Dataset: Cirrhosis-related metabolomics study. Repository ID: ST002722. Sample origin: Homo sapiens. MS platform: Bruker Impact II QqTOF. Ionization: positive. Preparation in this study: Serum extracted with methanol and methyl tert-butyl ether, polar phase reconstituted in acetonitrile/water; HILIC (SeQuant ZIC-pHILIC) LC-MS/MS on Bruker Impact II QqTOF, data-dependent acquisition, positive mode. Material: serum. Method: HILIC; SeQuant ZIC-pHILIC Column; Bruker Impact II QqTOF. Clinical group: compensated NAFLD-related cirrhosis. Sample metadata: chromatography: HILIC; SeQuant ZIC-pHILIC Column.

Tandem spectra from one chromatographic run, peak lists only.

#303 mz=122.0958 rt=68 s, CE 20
# Ion m/z, RelativeIntensity %
122.096, 100

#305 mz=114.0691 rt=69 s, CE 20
# Ion m/z, RelativeIntensity %
70.064, 100
114.065, 70

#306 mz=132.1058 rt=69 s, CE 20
# Ion m/z, RelativeIntensity %
86.096, 100

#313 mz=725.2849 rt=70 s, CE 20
# Ion m/z, RelativeIntensity %
363.172, 26
419.236, 58
475.299, 100
476.300, 28
725.276, 20

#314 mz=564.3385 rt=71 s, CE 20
# Ion m/z, RelativeIntensity %
90.055, 76
419.237, 83
475.301, 100

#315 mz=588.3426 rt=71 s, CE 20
# Ion m/z, RelativeIntensity %
114.066, 100
116.071, 14
118.086, 19

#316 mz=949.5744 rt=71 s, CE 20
# Ion m/z, RelativeIntensity %
419.237, 16
473.953, 11
475.297, 100
476.302, 27
949.587, 32

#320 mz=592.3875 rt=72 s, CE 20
# Ion m/z, RelativeIntensity %
116.071, 77
118.086, 100

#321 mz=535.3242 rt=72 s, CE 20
# Ion m/z, RelativeIntensity %
363.175, 90
419.237, 88
475.296, 100

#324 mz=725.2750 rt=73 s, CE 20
# Ion m/z, RelativeIntensity %
363.171, 16
419.235, 40
420.239, 15
475.299, 100
476.301, 34

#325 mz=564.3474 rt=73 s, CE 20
# Ion m/z, RelativeIntensity %
90.055, 70
475.298, 100
564.342, 47

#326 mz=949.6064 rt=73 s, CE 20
# Ion m/z, RelativeIntensity %
419.234, 15
475.297, 100
476.301, 37

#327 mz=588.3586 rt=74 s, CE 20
# Ion m/z, RelativeIntensity %
114.066, 100
116.069, 18
118.085, 14

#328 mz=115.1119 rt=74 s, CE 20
# Ion m/z, RelativeIntensity %
70.065, 57
72.080, 100

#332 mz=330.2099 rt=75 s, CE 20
# Ion m/z, RelativeIntensity %
91.054, 100

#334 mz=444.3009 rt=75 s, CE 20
# Ion m/z, RelativeIntensity %
347.315, 100

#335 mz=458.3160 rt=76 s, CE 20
# Ion m/z, RelativeIntensity %
89.059, 64
151.095, 56
361.329, 79
363.312, 100

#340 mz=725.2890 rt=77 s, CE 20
# Ion m/z, RelativeIntensity %
419.237, 66
475.299, 100

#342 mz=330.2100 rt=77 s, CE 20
# Ion m/z, RelativeIntensity %
91.054, 100

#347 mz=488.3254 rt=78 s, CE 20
# Ion m/z, RelativeIntensity %
307.110, 12
363.172, 77
391.343, 5
419.235, 64
475.298, 100

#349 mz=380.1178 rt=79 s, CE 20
# Ion m/z, RelativeIntensity %
380.119, 100

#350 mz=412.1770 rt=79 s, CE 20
# Ion m/z, RelativeIntensity %
119.084, 100

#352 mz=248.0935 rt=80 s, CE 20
# Ion m/z, RelativeIntensity %
246.206, 100

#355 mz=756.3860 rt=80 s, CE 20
# Ion m/z, RelativeIntensity %
271.206, 36
288.232, 100
289.236, 23
290.246, 22

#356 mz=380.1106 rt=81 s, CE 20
# Ion m/z, RelativeIntensity %
300.158, 100

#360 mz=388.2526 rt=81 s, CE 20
# Ion m/z, RelativeIntensity %
126.022, 100

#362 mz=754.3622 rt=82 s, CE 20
# Ion m/z, RelativeIntensity %
271.205, 27
288.231, 100
289.238, 33
290.248, 20
388.215, 16

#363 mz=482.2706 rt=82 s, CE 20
# Ion m/z, RelativeIntensity %
155.011, 100

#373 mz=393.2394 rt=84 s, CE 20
# Ion m/z, RelativeIntensity %
155.009, 100

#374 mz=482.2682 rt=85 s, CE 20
# Ion m/z, RelativeIntensity %
90.055, 32
95.086, 29
131.085, 28
133.100, 29
155.008, 100
311.236, 33
465.243, 26
482.265, 27

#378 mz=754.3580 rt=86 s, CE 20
# Ion m/z, RelativeIntensity %
271.206, 49
273.219, 24
288.231, 100
289.236, 39
290.247, 37
388.215, 26

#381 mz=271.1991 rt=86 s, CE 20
# Ion m/z, RelativeIntensity %
253.196, 100

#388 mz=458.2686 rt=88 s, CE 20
# Ion m/z, RelativeIntensity %
98.985, 34
119.085, 32
155.010, 100
269.225, 36
287.237, 92
289.253, 46
441.238, 85
443.255, 35

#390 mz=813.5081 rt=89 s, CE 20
# Ion m/z, RelativeIntensity %
155.009, 45
393.241, 100
394.243, 23
419.256, 29
420.259, 9
421.272, 59
422.274, 23
811.489, 10
813.504, 18

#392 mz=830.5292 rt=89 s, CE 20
# Ion m/z, RelativeIntensity %
155.009, 18
393.240, 90
394.242, 27
410.267, 100
411.272, 24
419.258, 44
420.258, 10
421.271, 58
422.275, 16
436.283, 47
437.287, 16
438.299, 63
439.303, 16
811.494, 10
812.497, 7
813.502, 20
814.504, 10

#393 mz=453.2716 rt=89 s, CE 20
# Ion m/z, RelativeIntensity %
155.009, 100
393.241, 67

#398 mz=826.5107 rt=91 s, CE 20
# Ion m/z, RelativeIntensity %
155.009, 31
393.241, 100
394.244, 19
410.266, 92
411.269, 16
415.210, 12
417.239, 28
419.256, 75
420.259, 18
421.272, 61
434.268, 49
435.272, 15
436.283, 74
437.286, 17
438.297, 50
811.486, 13
813.502, 20

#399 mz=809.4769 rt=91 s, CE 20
# Ion m/z, RelativeIntensity %
155.009, 38
263.235, 11
393.241, 100
394.244, 20
417.238, 13
419.256, 43
420.261, 11
421.271, 54

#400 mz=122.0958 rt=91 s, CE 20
# Ion m/z, RelativeIntensity %
122.095, 100

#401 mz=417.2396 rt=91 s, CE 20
# Ion m/z, RelativeIntensity %
119.086, 38
155.010, 100
171.137, 71
